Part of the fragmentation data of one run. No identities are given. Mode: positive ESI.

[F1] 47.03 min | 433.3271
strong (>30%): 320.9135 322.9392
medium (5-30%): 208.9776 210.9729 319.0033 322.3215
weak (<5%): 275.1453 289.1575 415.4011

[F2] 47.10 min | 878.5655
strong (>30%): 184.0710
medium (5-30%): 106.8962 286.9875 491.4212 700.1586 769.3083 791.4449 793.4777 861.5588 874.7382
weak (<5%): 111.9279 136.9972 335.0884 452.4894 497.2686 518.0419

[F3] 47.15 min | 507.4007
strong (>30%): 409.3409 489.4546 490.2238
medium (5-30%): 223.0350 224.9838 250.9986 252.9929 285.1567 297.2829 315.2729 337.3513 365.2361 375.7626 395.2279 419.1288 423.2137 429.2954 436.9594 447.1556 449.2376 450.0154 451.0934 458.3406 462.2667 463.7115 471.6834 475.2448 491.0990

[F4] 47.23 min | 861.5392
strong (>30%): 524.3469 602.5067 633.4792 655.8420 677.8092 700.5782 844.5831 845.6682
medium (5-30%): 207.9847 344.3604 389.3821 519.3605 568.3445 582.4779 601.7047 619.4891 622.1392 624.4635 727.4116 745.5848 764.6467 775.8558 777.6801 788.3845 802.6072 803.4720 814.7372 823.4054

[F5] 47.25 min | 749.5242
strong (>30%): 184.0801 731.4587
medium (5-30%): 185.0446 313.2884 359.2151 364.2903 443.3108 489.2849 550.3604 556.3461 561.3031 567.7065 589.6843 651.8813 664.8289 670.5579 691.5530 693.3025 730.2083 735.2273 741.4546
weak (<5%): 239.0129 465.5131 592.6344 620.1394 625.6908 685.8156 697.7750

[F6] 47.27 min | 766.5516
strong (>30%): 625.5504
medium (5-30%): 184.0576 341.2339 707.4558 748.6700 749.5219
weak (<5%): 624.6779

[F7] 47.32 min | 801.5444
strong (>30%): 183.9582 219.2357 742.5757 783.5096
medium (5-30%): 184.9653 202.9674 205.1151 305.8676 339.2620 414.7226 444.4384 496.4506 497.4875 504.0534 601.6211 630.6218 659.7108 701.4233 703.4452 715.5181 727.9042 758.4376 784.5828

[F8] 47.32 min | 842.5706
strong (>30%): 463.3022 500.5744 502.4059 518.6031 685.4684 760.5986 783.7954 786.6343 824.7010 825.6198
medium (5-30%): 183.9754 198.9260 234.0561 240.2259 343.4046 346.2525 489.3578 507.2583 526.1233 537.3876 622.7894 625.4117 643.6952 712.4567 736.2192 764.9973 782.4950 787.4193

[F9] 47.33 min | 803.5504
strong (>30%): 184.0711
medium (5-30%): 185.0747 222.0109

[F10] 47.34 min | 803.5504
strong (>30%): 183.9705 702.4993 785.5508
medium (5-30%): 219.0884 220.1342 222.0078 435.4064 445.9501 457.4987 522.7075 561.4219 567.0932 575.2812 581.4596 582.6464 602.5521 604.6827 621.4738 673.4072 700.3752 724.2595 741.3827 743.5714 744.4452 753.7334 758.6265 767.8733 786.4877

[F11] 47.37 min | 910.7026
strong (>30%): 648.8289 649.7093 650.5928
medium (5-30%): 283.0545 285.0580 475.9290 542.1686 549.3768 627.6047 628.5625 647.8562 651.7402 667.5924 677.5022 738.3170 765.7220 767.6410 794.5355 806.7156 807.7006 834.8387 850.6552 851.7345 869.7390 875.7478 892.7212 893.4053 910.7037

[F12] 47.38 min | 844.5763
strong (>30%): 264.3134 502.5212 520.5269 659.7288 826.6516
medium (5-30%): 184.1456 255.2584 282.9871 299.2385 488.4082 513.4125 661.6317 682.6588 724.6674 743.5498 746.5969 750.3762 757.5741 781.6953 785.5282 786.5382 788.4916 808.5817 809.4062 816.6113 824.4672
weak (<5%): 562.5866 755.4633

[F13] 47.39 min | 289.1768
strong (>30%): 243.2499 271.2048
medium (5-30%): 106.1083 109.0895 135.0976 149.1924 159.1352 165.1740 167.1921 173.2094 181.0846 199.0958 212.9426 219.0939 221.2581 225.0280 228.2355 231.2289 253.0952 254.1090 260.2691 261.3155 272.1418
weak (<5%): 83.0786 105.0912 121.8872

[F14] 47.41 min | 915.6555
strong (>30%): 469.3584
medium (5-30%): 655.7222 897.7197
weak (<5%): 839.7616 841.7090

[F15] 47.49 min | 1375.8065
strong (>30%): 701.5211 905.8351 929.7325 983.2032 1011.9968 1296.7256 1333.7941 1357.9469
medium (5-30%): 367.0214 426.9422 590.7778 595.9946 677.3483 855.4286 888.6587 992.3138 1010.7286 1060.0454 1070.7152 1212.0796 1225.2061 1293.3549 1340.1665

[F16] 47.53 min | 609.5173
strong (>30%): 209.1236 225.1959 239.1931 367.3510 427.3753 561.3069 591.3217
medium (5-30%): 145.1028 155.1654 162.9557 169.0932 177.0908 197.1272 235.1923 290.7348 295.3466 303.3170 307.1894 324.9035 369.4359 407.6669 409.4638 426.5217 464.4014 539.2977 546.6450 549.3117 551.6241

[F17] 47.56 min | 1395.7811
strong (>30%): 1249.8279 1250.8079
medium (5-30%): 696.2646 722.6534 884.6624 885.7040 1233.8872
weak (<5%): 550.2548

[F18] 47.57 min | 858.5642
strong (>30%): 184.0711
medium (5-30%): 283.0161

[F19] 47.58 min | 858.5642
strong (>30%): 184.0716 283.0797 598.5118 659.4133 697.7313 799.5587 840.6936
medium (5-30%): 186.1524 313.3310 575.5389 576.5490 603.3368 631.4650 673.6593 675.0455 675.7655 691.5573 712.1049 723.5668 760.4546 768.5734 769.6534 794.7416 798.6967 815.7043 822.7429 841.7369 852.3312

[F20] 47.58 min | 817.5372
strong (>30%): 184.0712 219.1716
medium (5-30%): 185.0750 198.9714 283.0157 535.5051
weak (<5%): 149.1544 327.2482 359.4315 447.3333 789.5917

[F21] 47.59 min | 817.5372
strong (>30%): 283.0740 514.4674 535.6880 543.1257 598.2830 662.5647 743.5020 757.4777 758.6511 799.6395
medium (5-30%): 277.2172 461.1725 463.2376 492.1912 513.3673 521.3053 562.4470 563.3730 575.5287 576.6443 597.3000 629.7556 633.5680 727.4486 744.6801 745.3156 773.7198 800.6447

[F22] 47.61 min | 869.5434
strong (>30%): 609.5695
medium (5-30%): 311.3518 367.3002 626.6499 662.6574 684.7020 811.7397 827.4889 837.6169 851.6174 859.8361
weak (<5%): 269.2594 339.1604 373.3672 483.3026 491.3168 521.3285 559.3439 627.5037 628.6443 647.4639 649.6476 697.6731 707.6503 795.6439 809.2452 810.7123 852.3761

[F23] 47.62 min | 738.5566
strong (>30%): 183.9982
medium (5-30%): 177.1542 203.1408 211.0254 245.0873 247.2103 263.3256 265.2051 342.2790 465.5333 468.3357 474.1046 475.4265 507.4664 555.7533 592.7072 598.4432 603.2263 682.0492 719.6119
weak (<5%): 303.3491 304.2567 372.2000 483.4109 640.6850 678.4786 680.8672 720.5221

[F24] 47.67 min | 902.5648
strong (>30%): 377.9462 596.6040 613.5460 620.1204 628.3600 642.6243 666.8721 678.1395 683.6240 756.1106 843.5977 868.4220 884.9006 885.5505
medium (5-30%): 232.9998 284.9531 412.1163 459.3515 566.4612 612.2941 629.6617 643.9226 688.7014 735.6136 801.4509 891.3334

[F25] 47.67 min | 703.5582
strong (>30%): 184.0017
medium (5-30%): 185.0060 186.0056 685.5168

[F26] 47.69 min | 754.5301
strong (>30%): 183.9912
medium (5-30%): 473.2342 571.6190 655.3462 673.8199 695.5380 736.6249
weak (<5%): 184.9195 329.2302 566.4642 587.3583 690.6326 698.6005 711.4534 718.5515

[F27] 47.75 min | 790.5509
strong (>30%): 183.9836 605.6292 731.6012 772.7343
medium (5-30%): 185.0397 221.9592 481.3815 523.5044 524.4448 534.1985 564.3994 591.5364 649.5982 693.2056 714.6058 747.6975 773.5333
weak (<5%): 267.1324 291.0612 583.5926 607.5250 611.9395 616.3812 748.6851

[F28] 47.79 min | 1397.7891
strong (>30%): 885.6000 1250.7279 1251.7312 1397.7856
medium (5-30%): 388.1173 534.1729 550.1672 551.1712 552.1819 553.1868 696.2236 697.2272 722.5447 723.5480 884.5974 886.6011 1234.7340 1249.7273
weak (<5%): 406.1280 535.1760 698.2297 724.5557 859.2782 876.2850 877.2895 1088.6803 1235.7401

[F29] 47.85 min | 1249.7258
strong (>30%): 884.7302 1046.7924
medium (5-30%): 730.3333 885.7147 1047.7526

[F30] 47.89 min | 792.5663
strong (>30%): 184.0267 733.5369 774.6989 792.5740
medium (5-30%): 435.3405 437.1952 451.4335 463.3005 465.1086 478.3743 482.3374 509.3407 536.7824 569.7106 575.7584 593.6575 623.4843 633.4866 636.6294 651.5642 718.5728 732.6622 735.1047 775.6830
weak (<5%): 191.9730 378.3101 476.3935 669.5720

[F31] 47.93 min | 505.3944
strong (>30%): 487.4753 488.4704 497.1407
medium (5-30%): 211.1884 226.1272 235.1610 281.2034 385.2399 389.4342 393.4520 404.2084 429.3817 433.2970 446.2553 449.2329 460.4497 463.4842 469.5231 473.5762 483.8501
weak (<5%): 293.3293 371.1330 407.2390 415.0342

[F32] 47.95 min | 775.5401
strong (>30%): 184.0817 716.4900 757.6339
medium (5-30%): 258.1764 322.3649 443.1852 451.3462 459.2962 479.4348 481.5876 500.3864 501.3316 503.5784 519.7773 527.4277 659.5895 672.4243 715.3131 717.6069 719.4373 729.4282 732.5604 755.4751 758.7712
weak (<5%): 465.4326 533.9677 610.5491 680.5386

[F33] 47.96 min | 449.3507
strong (>30%): 141.1136 142.1032 289.1858 290.1802 291.1987
medium (5-30%): 85.0958 143.1571 149.0960 307.2663 308.2512 309.2213 393.2123 431.3697 432.3741
weak (<5%): 150.0266 151.0930 391.2804 433.0967

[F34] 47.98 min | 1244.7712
strong (>30%): 845.7815 1168.9133 1226.7650
medium (5-30%): 311.3403 345.1468 517.6047 527.4241 613.8364 628.8010 642.3025 832.8431 855.8628 954.9304 972.5640 1010.9457 1051.0977 1071.2220 1115.5876 1183.2343 1198.3004 1200.1626
weak (<5%): 506.7459

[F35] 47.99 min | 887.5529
strong (>30%): 184.0710 627.5250
medium (5-30%): 185.0748
weak (<5%): 186.8786 345.2804 376.9667 471.9612 553.4824 571.4960 638.2896

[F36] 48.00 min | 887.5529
strong (>30%): 627.5782
medium (5-30%): 869.7026 878.5338
weak (<5%): 424.3243 605.3805 626.5420

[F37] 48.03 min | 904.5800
strong (>30%): 286.9583 819.5364 886.7971 887.9755
medium (5-30%): 184.0897 341.1672 457.2929 499.4579 579.4668 599.5376 623.7063 625.6202 641.5554 650.2747 676.5308 718.5854 726.5680 761.8184 802.6691 803.4985 811.8198 828.6395 845.7905 846.5864 867.4124 868.7701 872.7135 886.0802

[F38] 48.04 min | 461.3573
strong (>30%): 141.0919 289.1363 303.1864 307.1719 321.2582 443.3776
medium (5-30%): 83.0882 99.1058 155.1084 207.1691 251.0689 283.2223 292.3536 341.1832 368.1795 387.1777 400.1891 402.1463 403.4037 404.2615 405.1949 418.3832 422.2686 425.3965 444.3711 445.1023 452.3445 453.1042

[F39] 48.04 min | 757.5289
strong (>30%): 184.0712 339.2855
medium (5-30%): 155.0086 185.0748 186.0756 195.0005 265.2507
weak (<5%): 124.9984 281.0501 299.0598

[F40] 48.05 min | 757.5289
strong (>30%): 339.3375 739.4825
medium (5-30%): 184.0638 265.2388 419.1904 471.2843 607.4575 683.5217 697.5771
weak (<5%): 195.0073 470.4883 519.3325 519.9525 579.3705 740.3113

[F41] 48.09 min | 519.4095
strong (>30%): 501.4726
medium (5-30%): 179.0578 252.8406 278.1604 281.1938 284.2919 341.3280 386.2903 392.8574 463.1541 473.4796 477.3510 483.9817 502.5475 504.1721 505.3283 510.1411 511.0522
weak (<5%): 162.9335 285.2582 377.2877 405.4853 415.3964 425.3688 459.4109 472.5655 489.2552 503.2281

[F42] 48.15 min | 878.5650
strong (>30%): 184.1126 287.1649 434.3813 708.4453 746.7393 784.5299 789.8076 791.6899 819.7396 820.4944 861.0016 861.6779 869.9449
medium (5-30%): 279.1822 359.0956 439.4383 442.3738 455.5403 554.6991 569.4819 616.6849 622.2808 679.6278 699.7067 816.1908 860.0576 866.6901 872.0071

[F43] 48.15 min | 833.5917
strong (>30%): 184.0711
medium (5-30%): 185.0751 207.9957 283.0155 551.4981

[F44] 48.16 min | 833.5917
strong (>30%): 184.0535 282.9662 355.1781 551.6393 648.5380 774.6720 815.4176
medium (5-30%): 280.9081 356.2308 389.1805 401.3449 415.2820 429.2773 477.2753 487.4496 495.4329 504.3109 550.4192 573.4059 595.3668 617.5034 626.3760 646.4130 732.4836 735.7113 746.6049 797.8210 816.3407

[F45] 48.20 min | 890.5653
strong (>30%): 286.9893 614.4077 625.5964 648.7134 672.1991 705.6163 803.6912 872.8245 873.6113 874.2679
medium (5-30%): 246.0358 313.0166 425.0943 532.9554 564.9323 607.6040 660.2018 686.5425 737.8723 835.7545 870.2993 875.4951

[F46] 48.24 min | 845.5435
strong (>30%): 184.0713 222.0112 264.2654 265.2687
medium (5-30%): 120.9646 124.0348 140.0554 226.1804 253.2685 266.2720 282.2725 339.2880 433.3271 541.5544 628.2672 647.4948 756.4073
weak (<5%): 96.0789 109.8438 161.8093 250.8805 311.0699 313.6760 376.1445 708.2540 724.2645 738.3776 843.0826

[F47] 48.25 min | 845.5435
strong (>30%): 221.9707 264.3008 504.5701 506.4300 521.6686 586.5913 828.5623
medium (5-30%): 184.0361 266.3094 281.0927 309.2456 317.2007 502.6940 505.4153 520.7249 522.6768 563.9567 564.9216 585.6167 647.6130 659.3194 661.7100 663.5366 679.5436 684.7394 745.5972 770.4918 829.4836

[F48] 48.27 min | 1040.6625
strong (>30%): 211.1324 799.7109 874.7083 942.7047 981.4678 1023.0948 1031.0520
medium (5-30%): 211.7568 270.2728 418.2558 455.0235 490.8238 672.5062 701.0988 714.8334 720.5631 797.4406 855.7642 866.7538 893.6572 915.6472 983.0734 998.4197 1003.7406 1024.0391

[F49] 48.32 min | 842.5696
strong (>30%): 501.2781 506.7852 518.6213 565.7924 659.6408 742.4724 810.6447
medium (5-30%): 262.2275 716.2133 755.9106 768.3785 806.9021

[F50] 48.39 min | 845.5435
strong (>30%): 264.2541 521.6128 585.5719
medium (5-30%): 265.3281 502.4588 503.5039 505.4784 520.7069 559.4426 827.8441
weak (<5%): 682.6477 683.6608 787.5748 811.8442

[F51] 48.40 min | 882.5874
strong (>30%): 468.3159 543.2693 544.3182 567.3032 625.5344 781.6517 864.7483 865.5101
medium (5-30%): 184.1000 252.1002 258.1479 282.9975 299.1989 427.2182 552.5236 622.5721 623.5933 675.6444 689.1962 697.5156 720.1949 739.5348 793.6605 823.6803 837.1190 847.7865 850.3937 863.8556

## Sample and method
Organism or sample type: Homo sapiens
MS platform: LTQ Orbitrap Velos
Extract: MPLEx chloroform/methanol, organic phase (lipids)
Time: 24 h
Treatment: pandemic H1N1 influenza virus (Cal04)
Method: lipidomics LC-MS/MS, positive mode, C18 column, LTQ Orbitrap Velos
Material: cultured lung cells, lipid extract
Strain: Calu-3
Study: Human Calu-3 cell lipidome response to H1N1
